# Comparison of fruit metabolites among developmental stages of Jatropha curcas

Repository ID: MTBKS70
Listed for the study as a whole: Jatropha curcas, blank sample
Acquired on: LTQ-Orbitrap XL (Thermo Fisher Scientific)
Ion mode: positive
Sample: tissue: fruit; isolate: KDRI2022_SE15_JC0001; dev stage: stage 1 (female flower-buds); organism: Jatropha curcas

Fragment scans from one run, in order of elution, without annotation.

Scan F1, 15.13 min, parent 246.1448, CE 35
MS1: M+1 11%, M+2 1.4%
strong (>30%): 228.0952 229.0260
medium (5-30%): 200.1949 211.1223
weak (<5%): 132.1321

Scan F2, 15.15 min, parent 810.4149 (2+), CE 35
strong (>30%): 680.0529 736.5800
medium (5-30%): 666.0640 681.1324 722.5956 737.5927 788.0590 793.3071 801.7483 1065.4694 1164.4872 1165.5522 1221.6573
weak (<5%): 727.6675 789.0427 794.1653 994.3785 1066.5176 1166.5942 1222.5134

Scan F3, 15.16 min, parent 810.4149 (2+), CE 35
strong (>30%): 680.1569 736.3912 736.9965 802.0980
medium (5-30%): 666.1351 666.9322 681.0180 722.3312 723.0663 788.2250 789.0487 802.9449 1065.4932 1066.4045 1164.4436 1165.4626 1166.5334 1221.5286 1222.5066
weak (<5%): 793.1370 794.0687 994.3577

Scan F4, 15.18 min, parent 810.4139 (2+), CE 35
strong (>30%): 679.8256 680.5019 736.3403 737.0173
medium (5-30%): 665.8369 666.5179 722.3653 723.0937 727.7025 738.0505 788.1028 793.1667 794.0989 801.9152 994.4883 1065.4611 1066.4996 1164.4791 1165.4855 1166.3971 1221.4309 1222.5068

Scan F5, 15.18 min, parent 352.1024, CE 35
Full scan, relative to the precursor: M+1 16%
strong (>30%): 208.1370 334.0842
medium (5-30%): 127.1082 162.1433 190.0509 316.0624

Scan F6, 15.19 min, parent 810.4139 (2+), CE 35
strong (>30%): 680.1990 736.7433 737.5040 802.5710
medium (5-30%): 666.2757 680.9790 722.8015 788.5168 794.2013 801.8753 995.4532 1065.4725 1066.4866 1164.4034 1165.5054 1166.5117 1221.5143 1222.5298
weak (<5%): 667.0057 723.5792 793.1937 1223.4620

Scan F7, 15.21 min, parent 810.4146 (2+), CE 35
strong (>30%): 679.8627 680.5461 736.3555 737.1164 1164.4094
medium (5-30%): 666.0854 681.4594 722.3655 723.1196 728.4352 787.8984 788.5255 793.2219 794.1113 801.8083 994.5273 1065.5200 1066.4230 1165.5352 1166.5300 1221.5603 1222.5778

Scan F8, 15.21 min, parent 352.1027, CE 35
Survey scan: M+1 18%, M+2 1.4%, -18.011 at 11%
strong (>30%): 208.1036 334.0341
medium (5-30%): 127.0676 190.0117 316.0207
weak (<5%): 162.1384

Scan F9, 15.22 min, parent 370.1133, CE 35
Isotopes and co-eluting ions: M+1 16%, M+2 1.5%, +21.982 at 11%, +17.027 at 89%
strong (>30%): 352.0704
medium (5-30%): 208.1797 326.1354 328.2264 331.3288 334.0518 340.2214 351.4225 353.1003
weak (<5%): 185.0389 239.1636 298.7786 324.1657 335.0252 361.2509

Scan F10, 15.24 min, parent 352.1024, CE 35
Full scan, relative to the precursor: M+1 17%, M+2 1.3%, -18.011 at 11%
strong (>30%): 208.0588 333.9936
medium (5-30%): 127.0791 190.0610 316.0839
weak (<5%): 162.1078

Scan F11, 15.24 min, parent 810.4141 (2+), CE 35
strong (>30%): 680.0533 736.6040
medium (5-30%): 666.1205 681.0453 722.5992 737.5630 788.0988 793.1606 801.7064 1065.4033 1164.4611 1165.5098 1221.4341 1222.5168
weak (<5%): 667.0023 789.0184 794.0837 802.5416 994.4526 1066.4758 1166.5701

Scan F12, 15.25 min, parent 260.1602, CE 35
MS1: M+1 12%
strong (>30%): 242.2151 243.1674
